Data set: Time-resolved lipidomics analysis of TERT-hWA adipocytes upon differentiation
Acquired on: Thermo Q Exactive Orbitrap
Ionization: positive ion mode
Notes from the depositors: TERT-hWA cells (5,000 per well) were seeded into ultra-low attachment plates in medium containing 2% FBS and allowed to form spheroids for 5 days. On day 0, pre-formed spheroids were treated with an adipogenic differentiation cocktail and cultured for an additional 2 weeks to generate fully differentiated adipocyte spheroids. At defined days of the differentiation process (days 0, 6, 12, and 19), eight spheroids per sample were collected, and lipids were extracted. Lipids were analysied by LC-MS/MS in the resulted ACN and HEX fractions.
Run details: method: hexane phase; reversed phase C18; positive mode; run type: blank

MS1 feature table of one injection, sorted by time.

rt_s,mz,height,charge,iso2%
1273,928.8333,8.1e4,1,-
1273,271.1890,4.3e4,-,-
1275,702.8642,2.0e5,-,-
1275,810.7546,1.9e5,1,-
1275,462.1472,5.6e4,-,-
1275,816.7149,5.5e4,-,-
1275,464.2931,5.1e4,-,-
1278,960.8959,1.8e5,1,-
1278,946.8804,8.0e4,-,-
1278,918.8494,6.5e4,-,-
1278,304.3001,5.0e4,-,-
1278,964.7856,4.7e4,-,-
1281,890.8179,1.4e5,1,-
1281,949.7443,9.8e4,1,-
1281,933.8659,6.6e4,-,-
1281,563.8222,6.2e4,-,-
1281,355.2893,5.1e4,-,-
1281,362.7593,4.8e4,-,-
1283,752.7914,6.4e4,-,-
1283,751.5625,5.4e4,-,-
1283,787.8419,4.3e4,-,-
1286,646.4599,5.1e4,-,-
1286,504.3631,4.7e4,-,-
1286,489.8763,3.7e4,-,-
1289,886.7679,5.2e4,-,-
1289,308.2072,4.7e4,-,-
1289,820.7789,4.7e4,-,-
1289,272.2223,4.6e4,-,-
1291,880.8203,1.2e5,-,-
1291,270.9780,6.7e4,-,-
1291,406.2803,5.2e4,-,-
1291,567.8925,4.7e4,-,-
1291,274.1647,4.4e4,-,-
1291,368.8718,4.4e4,-,-
1294,934.8803,1.4e5,1,-
1294,892.8326,6.1e4,-,-
1294,577.5195,5.7e4,-,-
1294,974.8133,4.4e4,-,-
1294,421.8890,4.1e4,-,-
1297,719.8547,7.8e4,-,-
1297,576.3691,5.1e4,-,-
1297,504.8469,4.7e4,-,-
1297,352.2336,4.4e4,-,-
1297,736.5434,4.4e4,-,-
1299,492.4419,5.1e4,-,-
1299,514.8763,5.1e4,-,-
1299,384.3473,4.2e4,-,-
1299,267.2320,3.9e4,-,-
1302,864.8027,1.4e5,1,-
1302,709.8259,7.9e4,-,-
1302,278.1317,5.0e4,-,-
1305,869.7570,6.6e4,-,-
1305,488.9562,5.7e4,-,-
1305,258.1704,4.9e4,-,-
1305,322.2226,4.2e4,-,-
1305,316.2122,4.0e4,-,-
1307,773.2753,5.7e4,-,-
1307,429.3193,5.2e4,-,-
1310,895.7731,6.7e4,-,-
1310,906.8245,4.6e4,-,-
1315,317.1152,1.7e5,-,-
1315,310.2002,4.2e4,-,-
1315,761.2216,4.0e4,-,-
1318,838.7872,9.0e4,1,-
1321,935.8054,1.1e5,1,-
1321,626.8450,9.7e4,-,-
1321,843.7425,6.7e4,-,-
1321,332.8402,5.0e4,-,-
1321,389.3464,4.7e4,-,-
1323,930.8498,1.5e5,1,-
1323,271.0331,6.3e4,-,-
1323,588.5530,6.0e4,-,-
1323,406.2807,4.1e4,-,-
1323,352.1031,4.0e4,-,-
1326,286.2016,4.4e4,-,-
1329,560.5216,6.1e4,-,-
1329,362.7594,5.1e4,-,-
1329,666.6881,4.5e4,-,-
1331,932.8591,5.2e4,-,-
1331,751.5631,4.6e4,-,-
1331,497.8315,4.3e4,-,-
1334,606.7877,6.5e4,-,-
1334,330.3006,4.0e4,-,-
1337,925.7637,8.4e4,1,-
1337,886.7691,5.2e4,-,-
1337,820.7793,4.0e4,-,-
1339,680.6344,1.9e5,1,-
1339,675.6790,1.7e5,1,-
1339,696.6080,5.8e4,-,-
1339,352.2338,5.0e4,-,-
1339,277.1781,4.9e4,-,-
1339,470.3336,4.8e4,-,-
1339,964.7856,4.4e4,-,-
1339,456.2303,4.3e4,-,-
1339,520.4373,4.2e4,-,-
1339,839.7914,4.1e4,-,-
1342,507.8600,4.8e4,-,-
1342,310.2005,4.6e4,-,-
1342,385.2922,4.6e4,-,-
1342,516.4270,4.5e4,-,-
1342,556.9443,3.7e4,-,-
1345,672.7782,4.7e4,-,-
1347,548.8289,1.2e5,-,-
1347,573.8506,1.1e5,-,-
1347,828.8108,9.7e4,-,-
1347,555.4665,5.2e4,-,-
1347,329.2304,4.6e4,-,-
1347,406.7864,4.0e4,-,-
1353,327.1785,5.3e4,-,-
1355,899.7473,1.1e5,1,-
1355,832.2419,4.2e4,-,-
1358,777.8134,6.2e4,-,-
1358,557.4460,5.4e4,-,-
1358,338.2323,4.6e4,-,-
1361,740.7660,3.9e4,-,-
1361,399.1786,3.9e4,-,-
1363,538.8004,6.3e4,-,-
1363,699.7975,4.1e4,-,-
1363,497.8315,3.8e4,-,-
1366,326.3421,4.5e4,-,-
1366,701.4086,4.1e4,-,-
1369,558.8576,1.2e5,-,-
1369,266.1966,4.1e4,-,-
1369,287.1473,3.9e4,-,-
1372,873.7325,5.3e4,-,-
1372,507.8601,5.0e4,-,-
1372,309.1678,4.5e4,-,-
1372,567.8928,4.0e4,-,-
1372,470.3335,4.0e4,-,-
1374,958.8806,5.9e4,-,-
1374,281.1364,4.1e4,-,-
1374,291.1940,4.0e4,-,-
1380,468.8155,8.0e4,-,-
1380,256.0797,4.4e4,-,-
1380,368.2648,4.1e4,-,-
1380,356.3890,4.1e4,-,-
1382,429.8439,5.3e4,-,-
1385,631.8097,5.1e4,-,-
1385,336.5681,4.8e4,-,-
1385,297.1314,4.3e4,-,-
1385,478.9277,4.2e4,-,-
1388,932.8659,1.0e5,1,-
1388,470.8125,7.5e4,-,-
1388,937.8209,7.3e4,-,-
1388,258.1704,4.4e4,-,-
1388,576.3695,4.3e4,-,-
1391,832.2418,4.5e4,-,-
1393,298.2459,5.2e4,-,-
1393,272.2224,5.0e4,-,-
1396,604.7904,5.8e4,-,-
1396,439.8724,5.5e4,-,-
1396,278.1317,5.0e4,-,-
1396,317.1360,4.8e4,-,-
1396,334.1863,4.4e4,-,-
1396,352.2342,4.3e4,-,-
1396,352.1032,3.7e4,-,-
1398,320.2434,4.3e4,-,-
1398,432.2812,4.0e4,-,-
1398,311.1843,3.7e4,-,-
1401,315.1497,4.4e4,-,-
1401,399.3474,3.8e4,-,-
1401,330.1702,3.8e4,-,-
1404,368.8720,4.6e4,-,-
1404,701.2559,4.3e4,-,-
1404,672.7782,4.2e4,-,-
1407,384.3472,4.7e4,-,-
1409,271.0331,6.4e4,-,-
1409,311.2947,4.0e4,-,-
1412,911.8049,6.7e4,-,-
1412,740.7654,3.7e4,-,-
1415,906.8492,7.8e4,-,-
1415,260.1495,5.0e4,-,-
1415,761.2211,4.3e4,-,-
1417,454.2933,5.2e4,-,-
1417,463.1313,4.6e4,-,-
1417,297.1313,4.4e4,-,-
1420,462.1472,5.5e4,-,-
1420,268.1992,4.9e4,-,-
1420,520.4374,4.8e4,-,-
1420,332.3314,4.7e4,-,-
1420,287.9617,4.7e4,-,-
1420,421.8889,3.9e4,-,-
1423,443.3347,8.2e4,-,-
1423,485.3599,4.9e4,-,-
1423,567.8928,4.2e4,-,-
1425,304.3002,5.3e4,-,-
1425,329.2303,5.0e4,-,-
1425,553.1985,4.2e4,-,-
1425,341.2671,3.8e4,-,-
1428,565.8192,3.8e4,-,-
1431,885.7904,6.8e4,-,-
1431,300.1138,4.1e4,-,-
1431,787.8415,4.1e4,-,-
1433,880.8335,1.0e5,-,-
1433,355.2820,5.5e4,-,-
1433,674.7752,4.8e4,-,-
1433,298.2459,4.5e4,-,-
1433,289.1414,4.3e4,-,-
1433,349.2370,3.9e4,-,-
1433,555.4665,3.9e4,-,-
1433,280.1756,3.8e4,-,-
1436,286.2380,7.8e4,-,-
1436,399.1785,4.2e4,-,-
1436,311.2201,4.1e4,-,-
1436,297.1686,3.7e4,-,-
1439,960.8963,7.3e4,-,-
1439,356.3890,5.1e4,-,-
1439,266.1965,4.0e4,-,-
1441,389.2542,4.7e4,-,-
1441,334.1863,4.6e4,-,-
1441,504.3471,4.0e4,-,-
1441,464.2927,3.8e4,-,-
1444,402.3582,4.6e4,-,-
1444,300.2536,4.2e4,-,-
1447,304.1758,4.6e4,-,-
1447,413.3235,4.0e4,-,-
1447,311.2947,3.6e4,-,-
1449,476.4189,3.8e4,-,-
1452,365.9194,6.1e4,-,-
1452,751.5627,4.4e4,-,-
1452,585.3761,4.4e4,-,-
1452,365.3461,4.2e4,-,-
1452,297.2790,3.7e4,-,-
1455,283.1755,4.6e4,-,-
1455,375.2143,3.7e4,-,-
1455,357.9193,3.4e4,-,-
1455,408.3325,3.4e4,-,-
1457,576.3691,4.6e4,-,-
1457,309.1312,4.5e4,-,-
1457,324.2379,4.3e4,-,-
1457,311.2203,4.2e4,-,-
1457,278.2692,4.1e4,-,-
1457,701.2551,4.0e4,-,-
1457,519.3607,3.7e4,-,-
1460,283.1155,5.0e4,-,-
1460,272.2224,4.8e4,-,-
1460,415.3167,4.4e4,-,-
1460,300.2168,4.1e4,-,-
1460,379.2526,3.9e4,-,-
1463,305.1722,4.6e4,-,-
1463,361.8563,4.1e4,-,-
1463,470.3333,4.1e4,-,-
1463,315.1497,4.0e4,-,-
1463,330.2640,3.5e4,-,-
1465,368.2645,4.5e4,-,-
1465,478.9273,4.0e4,-,-
1465,845.8001,3.9e4,-,-
1465,287.1471,3.8e4,-,-
1468,317.1360,4.1e4,-,-
1474,702.5369,4.6e4,-,-
1474,369.1889,3.9e4,-,-
1476,420.9686,6.4e4,-,-
1476,322.2228,4.9e4,-,-
1476,349.2369,4.3e4,-,-
1476,377.2686,4.3e4,-,-
1479,520.4375,4.2e4,-,-
1481,352.2339,5.1e4,-,-
1481,548.3760,4.0e4,-,-
1481,567.5745,4.0e4,-,-
1484,300.2537,3.6e4,-,-
1487,305.2454,5.8e4,-,-
1487,330.1700,3.5e4,-,-
1489,258.2068,4.3e4,-,-
1489,432.2813,4.1e4,-,-
1489,369.2975,3.7e4,-,-
1492,908.8652,6.7e4,-,-
1492,362.7593,5.8e4,-,-
1492,317.1942,4.6e4,-,-
1492,485.3597,4.3e4,-,-
1495,513.3715,7.4e4,-,-
1495,507.8599,5.7e4,-,-
1495,670.8380,4.6e4,-,-
1495,290.1600,3.8e4,-,-
1497,672.7782,4.3e4,-,-
1500,304.3002,5.0e4,-,-
1500,389.2543,4.3e4,-,-
1500,553.1981,4.2e4,-,-
1503,702.5369,4.9e4,-,-
1503,297.2791,4.7e4,-,-
1503,309.1676,4.5e4,-,-
1503,316.2120,4.3e4,-,-
1503,399.1783,3.9e4,-,-
1505,399.3474,4.6e4,-,-
1505,363.3109,4.4e4,-,-
1508,336.5680,6.0e4,-,-
1508,504.8483,6.0e4,-,-
1511,394.3015,7.1e4,-,-
1511,272.2224,4.8e4,-,-
1511,256.0795,4.7e4,-,-
1513,323.1469,4.7e4,-,-
1513,270.1124,4.4e4,-,-
1513,291.1938,4.4e4,-,-
1513,548.3762,4.4e4,-,-
1513,310.9132,4.4e4,-,-
1513,766.5817,4.2e4,-,-
1513,565.8186,4.1e4,-,-
1516,680.8671,4.4e4,-,-
1516,330.1701,3.9e4,-,-
1516,527.8666,3.6e4,-,-
1519,736.5438,5.3e4,-,-
1519,336.9024,4.8e4,-,-
1521,385.1542,5.8e4,-,-
1521,257.1845,4.9e4,-,-
1521,362.2162,4.0e4,-,-
1521,273.1096,4.0e4,-,-
1521,774.2740,3.9e4,-,-
1524,283.1155,4.9e4,-,-
1524,432.2814,4.0e4,-,-
1524,356.3889,3.9e4,-,-
1527,497.8312,4.5e4,-,-
1527,519.3602,4.4e4,-,-
1527,478.9273,4.2e4,-,-
1527,328.2485,4.1e4,-,-
1529,524.8344,4.0e4,-,-
1532,409.9184,4.2e4,-,-
1534,297.1313,5.1e4,-,-
1534,832.2416,4.8e4,-,-
1534,497.3977,4.2e4,-,-
1537,361.8561,4.9e4,-,-
1537,322.2954,3.8e4,-,-
1540,298.3470,9.7e4,-,-
1540,612.8794,8.2e4,-,-
1542,339.1418,4.6e4,-,-
1542,341.2670,4.3e4,-,-
1542,320.2433,4.3e4,-,-
1542,281.2108,4.0e4,-,-
1542,257.2113,3.9e4,-,-
1545,585.4499,4.7e4,-,-
1545,385.2922,4.3e4,-,-
1545,272.2224,4.3e4,-,-
1545,415.3166,3.9e4,-,-
1545,362.2271,3.8e4,-,-
1548,371.8849,5.7e4,-,-
1550,269.0746,6.9e4,-,-
1550,287.1472,5.0e4,-,-
1553,300.2170,4.9e4,-,-
1553,322.2228,4.9e4,-,-
1553,585.3760,4.4e4,-,-
1553,356.3889,4.3e4,-,-
1553,341.0939,4.1e4,-,-
1556,601.4720,4.2e4,-,-
1558,377.2689,4.4e4,-,-
1558,322.8686,4.4e4,-,-
1558,300.2537,3.9e4,-,-
1561,536.8034,7.0e4,-,-
1561,670.8382,5.5e4,-,-
1561,266.1964,5.1e4,-,-
1561,538.1452,4.1e4,-,-
1564,702.5368,4.3e4,-,-
1564,270.1124,4.1e4,-,-
1564,470.3334,4.0e4,-,-
1564,736.5436,3.9e4,-,-
1566,311.2201,4.2e4,-,-
1566,273.1096,3.8e4,-,-
1569,291.1941,4.3e4,-,-
1572,422.3267,1.1e5,-,-
1572,602.8506,7.3e4,-,-
1572,272.2586,6.0e4,-,-
1572,497.3976,4.4e4,-,-
1574,361.8562,5.2e4,-,-
1574,260.1494,5.1e4,-,-
1574,583.3782,5.0e4,-,-
1577,485.3595,4.3e4,-,-
1580,553.1983,5.2e4,-,-
1580,327.1784,5.0e4,-,-
1580,258.1703,4.9e4,-,-
1582,320.2434,4.7e4,-,-
1585,761.2211,3.8e4,-,-
1585,369.1890,3.7e4,-,-
1588,355.2820,5.3e4,-,-
1590,374.0633,4.2e4,-,-
1595,432.2810,5.2e4,-,-
1595,439.8723,4.9e4,-,-
1598,368.2646,4.8e4,-,-
1598,389.2546,4.6e4,-,-
1598,371.1013,4.6e4,-,-
1598,295.2632,4.6e4,-,-
1598,330.2640,3.9e4,-,-
1601,541.4511,5.3e4,-,-
1601,701.2553,5.2e4,-,-
1601,290.1601,4.6e4,-,-
1601,402.3581,4.3e4,-,-
1601,257.1749,4.3e4,-,-
1601,399.3474,4.1e4,-,-
1603,256.1757,7.8e4,-,-
1606,341.0939,4.4e4,-,-
1609,263.9355,7.0e4,-,-
1611,256.0795,4.3e4,-,-
1614,261.2427,9.8e4,-,-
1614,265.1801,9.6e4,-,-
1614,318.1912,8.4e4,-,-
1614,283.2262,7.7e4,-,-
1614,527.8666,6.0e4,-,-
1614,291.1570,4.6e4,-,-
1614,379.2530,4.6e4,-,-
1614,305.1722,4.6e4,-,-
1614,317.1360,4.5e4,-,-
1614,293.1362,4.5e4,-,-
1617,256.8508,1.3e5,-,-
1617,269.1743,9.7e4,-,-
